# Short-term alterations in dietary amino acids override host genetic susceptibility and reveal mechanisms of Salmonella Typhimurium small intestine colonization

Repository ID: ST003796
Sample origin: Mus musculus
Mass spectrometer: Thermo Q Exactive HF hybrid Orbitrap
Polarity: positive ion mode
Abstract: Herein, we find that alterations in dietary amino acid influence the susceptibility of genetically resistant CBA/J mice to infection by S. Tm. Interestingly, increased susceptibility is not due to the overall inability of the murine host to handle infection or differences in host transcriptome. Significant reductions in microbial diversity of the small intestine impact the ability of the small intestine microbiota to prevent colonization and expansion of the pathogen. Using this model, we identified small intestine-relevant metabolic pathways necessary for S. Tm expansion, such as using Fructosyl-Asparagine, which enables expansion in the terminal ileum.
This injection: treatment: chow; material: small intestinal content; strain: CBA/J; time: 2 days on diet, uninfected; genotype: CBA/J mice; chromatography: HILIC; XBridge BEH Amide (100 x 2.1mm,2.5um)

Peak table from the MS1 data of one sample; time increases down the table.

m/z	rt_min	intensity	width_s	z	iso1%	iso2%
767.457	3.43	1.3e6	11	-	-	-
114.044	3.43	6.9e5	3	-	-	-
114.061	3.43	2.0e6	2	1	11	18
631.365	3.44	6.0e5	12	-	-	-
558.172	3.44	5.1e5	6	-	-	-
631.353	3.44	3.9e5	5	-	-	-
114.079	3.44	3.9e5	1	-	-	-
466.134	3.45	1.0e6	6	-	-	-
632.302	3.45	6.7e5	6	-	-	-
527.228	3.45	8.7e5	6	-	-	-
694.379	3.45	4.4e5	11	-	-	-
114.069	3.46	2.9e6	6	-	-	-
265.155	3.46	1.1e6	8	-	-	-
446.116	3.46	8.7e5	8	1	24	-
414.169	3.46	7.6e5	6	-	-	-
210.112	3.47	8.2e5	7	-	-	-
374.149	3.47	7.3e5	3	-	-	-
166.072	3.47	1.5e6	6	-	-	-
445.113	3.48	3.4e6	9	-	-	-
207.138	3.48	8.0e5	8	-	-	-
200.103	3.48	6.0e5	6	-	-	-
449.276	3.48	4.9e5	8	-	-	-
271.060	3.48	4.5e5	8	-	-	-
606.275	3.48	5.8e5	7	1	42	-
174.149	3.49	2.4e6	5	1	12	-
387.201	3.49	7.7e5	9	-	-	-
534.351	3.49	4.6e5	2	-	-	-
539.284	3.50	4.4e5	6	-	-	-
261.090	3.50	2.5e6	5	1	14	-
448.095	3.50	1.5e6	9	1	20	-
776.381	3.50	5.8e5	4	1	37	-
682.416	3.50	4.0e5	18	-	-	-
330.238	3.51	1.4e6	5	-	-	-
342.239	3.51	6.0e5	8	-	-	-
157.101	3.51	5.5e5	2	-	-	-
174.149	3.51	2.0e6	4	-	-	-
534.352	3.53	9.5e5	2	-	-	-
533.407	3.53	3.8e5	5	-	-	-
533.257	3.54	3.8e5	7	-	-	-
312.130	3.55	1.2e6	8	-	-	-
534.352	3.55	1.2e6	2	-	-	-
534.351	3.57	1.3e6	3	-	-	-
533.370	3.57	1.1e6	1	1	31	-
533.274	3.57	9.9e5	2	1	28	-
126.022	3.57	1.6e6	6	-	-	-
516.276	3.57	6.3e5	11	-	-	-
533.287	3.58	1.4e6	9	1	25	-
533.268	3.58	6.9e5	4	1	40	-
534.298	3.58	5.4e5	5	-	-	-
307.096	3.59	6.0e5	6	-	-	-
533.094	3.60	5.7e5	19	3	58	-
1041.105	3.60	3.1e6	17	-	-	-
114.066	3.60	3.2e6	3	-	-	-
533.356	3.60	2.6e6	20	1	32	-
185.096	3.60	4.9e5	5	-	-	-
1033.093	3.61	7.5e5	2	-	-	-
537.337	3.61	4.4e5	17	-	-	-
131.086	3.61	6.8e5	18	-	-	-
223.148	3.61	4.4e5	16	-	-	-
501.297	3.62	3.8e5	7	-	-	-
516.320	3.62	6.2e5	3	-	-	-
225.164	3.62	4.6e5	14	-	-	-
174.124	3.62	4.0e5	8	-	-	-
533.417	3.63	5.3e5	12	-	-	-
533.281	3.64	1.0e6	6	-	-	-
338.256	3.64	4.9e5	17	-	-	-
533.551	3.64	6.2e5	18	-	-	-
117.070	3.64	5.5e5	6	-	-	-
279.170	3.64	5.5e5	6	-	-	-
156.093	3.64	4.7e5	2	-	-	-
1042.607	3.66	5.4e5	6	-	-	-
130.098	3.66	1.6e6	2	-	-	-
442.164	3.66	9.4e5	6	-	-	-
114.732	3.67	3.9e5	12	-	-	-
1031.654	3.67	3.9e5	4	-	-	-
533.376	3.67	1.0e6	12	1	36	-
175.148	3.67	9.5e5	10	-	-	-
516.321	3.67	6.7e5	3	-	-	-
534.297	3.68	5.6e5	3	-	-	-
130.097	3.68	2.2e6	1	-	-	-
559.340	3.68	1.2e6	14	-	-	-
118.065	3.68	4.6e5	12	-	-	-
130.097	3.70	2.9e6	2	-	-	-
119.085	3.70	8.9e5	17	-	-	-
145.101	3.70	8.3e5	18	-	-	-
129.070	3.70	6.5e5	12	-	-	-
337.252	3.70	1.8e6	19	-	-	-
227.143	3.70	1.5e6	18	-	-	-
159.117	3.70	8.9e5	20	-	-	-
1040.103	3.71	3.5e6	17	-	-	-
209.132	3.71	2.9e6	12	-	-	-
500.295	3.71	2.6e6	20	1	16	-
536.459	3.71	1.9e6	21	-	-	-
141.070	3.71	9.3e5	11	-	-	-
464.263	3.71	9.2e5	18	-	-	-
536.473	3.71	7.3e5	20	-	-	-
534.296	3.71	7.1e5	3	-	-	-
115.054	3.71	5.4e5	20	-	-	-
257.895	3.71	4.0e5	17	-	-	-
500.284	3.71	2.7e6	20	-	-	-
114.619	3.71	2.1e6	18	-	-	-
1042.105	3.71	1.0e6	2	-	-	-
185.133	3.71	9.1e5	16	-	-	-
155.086	3.71	8.5e5	16	-	-	-
114.620	3.71	7.5e5	13	-	-	-
116.511	3.71	7.2e5	18	-	-	-
537.470	3.71	6.1e5	20	-	-	-
112.087	3.71	3.8e5	5	-	-	-
70.065	3.72	4.7e5	7	-	-	-
537.327	3.73	1.9e6	20	-	-	-
533.557	3.73	5.7e5	21	-	-	-
143.086	3.73	1.0e6	17	-	-	-
171.117	3.73	1.0e6	17	-	-	-
530.219	3.74	1.9e6	21	-	-	-
157.101	3.74	1.5e6	18	-	-	-
501.288	3.74	9.5e5	8	1	26	-
211.148	3.74	7.6e5	8	-	-	-
197.132	3.74	6.9e5	8	-	-	-
133.101	3.74	5.4e5	6	-	-	-
227.179	3.74	4.5e5	9	-	-	-
1049.118	3.74	2.9e6	17	-	-	-
209.132	3.74	2.7e6	7	1	24	-
126.022	3.74	1.7e6	13	-	-	-
199.148	3.74	1.1e6	18	1	18	-
169.101	3.74	9.3e5	16	-	-	-
133.581	3.74	9.1e5	19	-	-	-
530.206	3.74	8.9e5	20	-	-	-
142.078	3.74	8.4e5	17	-	-	-
319.242	3.74	7.9e5	16	-	-	-
1031.654	3.74	4.3e5	7	-	-	-
533.389	3.74	4.2e5	3	-	-	-
130.098	3.74	2.9e6	6	1	8	-
104.107	3.74	1.3e6	1	-	-	-
91.055	3.74	1.0e6	15	-	-	-
464.274	3.74	9.7e5	19	-	-	-
105.070	3.74	8.6e5	19	-	-	-
516.320	3.74	6.2e5	3	-	-	-
179.086	3.74	5.7e5	11	-	-	-
181.101	3.74	4.9e5	9	-	-	-
533.295	3.75	2.5e6	20	-	-	-
515.316	3.75	1.1e6	22	-	-	-
208.064	3.75	9.8e5	16	-	-	-
507.113	3.75	7.0e5	11	-	-	-
560.346	3.75	6.0e5	2	-	-	-
538.328	3.75	3.8e5	12	-	-	-
183.117	3.75	1.2e6	19	-	-	-
1033.093	3.75	8.4e5	5	-	-	-
1031.526	3.76	4.0e5	2	-	-	-
128.062	3.76	9.6e5	18	-	-	-
547.340	3.76	3.7e5	4	-	-	-
533.383	3.77	7.3e5	16	-	-	-
165.070	3.77	5.0e5	7	-	-	-
465.266	3.77	3.9e5	7	-	-	-
114.730	3.77	1.1e6	19	-	-	-
1032.091	3.78	1.9e6	13	-	-	-
534.304	3.78	1.7e6	20	-	-	-
533.232	3.78	6.6e5	3	-	-	-
129.072	3.78	6.1e5	21	-	-	-
533.100	3.78	6.0e5	19	1	43	-
194.109	3.78	4.2e5	10	-	-	-
516.291	3.78	1.7e6	4	-	-	-
533.288	3.78	1.6e6	12	-	-	-
133.580	3.78	1.5e6	22	-	-	-
519.298	3.78	1.5e6	22	1	15	-
531.214	3.78	6.1e5	22	-	-	-
516.320	3.78	5.3e5	4	-	-	-
680.480	3.78	4.0e5	12	-	-	-
213.164	3.79	5.9e5	10	-	-	-
533.257	3.80	4.1e5	4	-	-	-
1036.595	3.81	4.3e5	13	-	-	-
534.298	3.81	5.3e5	5	-	-	-
534.288	3.81	3.9e5	3	-	-	-
533.275	3.82	6.0e5	2	-	-	-
516.276	3.83	5.3e5	4	-	-	-
196.097	3.83	4.9e5	11	-	-	-
533.396	3.83	4.6e5	2	-	-	-
467.250	3.84	4.9e5	10	-	-	-
142.078	3.84	4.3e5	4	-	-	-
533.240	3.84	4.2e5	6	-	-	-
532.314	3.85	1.3e6	11	-	-	-
534.308	3.86	7.2e5	3	-	-	-
533.349	3.87	2.8e6	3	-	-	-
229.118	3.88	6.6e5	8	-	-	-
316.223	3.88	5.1e5	8	1	22	-
414.197	3.88	4.3e5	7	-	-	-
74.096	3.88	1.5e6	3	-	-	-
228.069	3.88	4.9e5	6	-	-	-
427.291	3.88	6.9e5	7	1	24	-
265.155	3.89	1.0e6	5	1	21	-
105.104	3.90	5.8e5	5	-	-	-
364.223	3.90	7.7e5	6	1	24	-
538.280	3.91	1.2e6	19	-	-	-
166.072	3.91	6.8e5	7	-	-	-
514.283	3.91	6.4e5	11	-	-	-
74.096	3.91	2.2e6	2	-	-	-
230.102	3.91	4.9e5	6	-	-	-
626.171	3.91	4.1e5	8	1	32	-
298.114	3.92	2.1e6	6	-	-	-
447.092	3.92	1.1e6	7	1	21	-
377.145	3.92	4.9e5	5	-	-	-
